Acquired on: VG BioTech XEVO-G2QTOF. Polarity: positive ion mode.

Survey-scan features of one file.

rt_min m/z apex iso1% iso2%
0.75 110.008 1.2e3 - -
3.08 163.038 8.3e2 12 -
3.08 559.614 3.0e2 46 -
3.08 409.025 1.7e2 - -
3.08 763.108 1.5e2 70 -
3.08 145.027 7.4e1 - -
3.09 571.055 5.5e1 - -
3.10 763.138 1.2e2 - -
4.12 897.201 5.2e1 - -
5.06 510.202 5.0e1 - -
5.07 607.152 5.5e2 - -
5.08 608.147 1.9e2 - -
5.09 509.175 2.7e2 40 -
5.09 528.190 6.2e1 - -
5.27 494.197 7.2e1 - -
5.29 493.186 3.0e2 - -
5.30 465.192 9.4e1 - -
5.31 475.173 1.8e2 - -
5.33 511.192 2.2e2 - -
5.34 465.180 8.4e1 - -
5.53 527.180 1.0e2 - -
5.53 509.182 8.6e1 - -
5.57 527.209 8.0e1 - -
5.83 1139.364 2.3e2 56 -
5.84 1040.429 5.8e1 - -
5.85 1039.384 2.7e2 - -
5.85 609.162 9.3e1 - -
5.85 1139.416 7.9e1 - -
5.86 1137.364 7.9e2 59 -
5.86 1021.394 2.6e2 - -
5.86 511.195 2.5e2 - -
5.86 484.200 2.2e2 - -
5.87 529.210 8.9e2 - -
5.87 1138.358 4.7e2 - -
5.87 511.213 2.2e2 - -
5.87 530.223 1.4e2 - -
5.87 1021.365 8.3e1 - -
5.88 483.204 1.1e3 - -
5.88 1040.402 1.2e2 - -
5.90 512.202 7.3e1 - -
5.90 1119.355 4.1e1 - -
6.62 145.067 4.0e1 - -
6.62 385.174 3.5e1 - -
6.63 493.188 5.3e2 31 -
6.63 187.076 1.3e2 - -
10.92 106.901 2.0e1 - -
10.93 106.907 4.7e1 - -
11.45 147.932 1.1e2 - -
13.20 97.966 7.4e1 - -
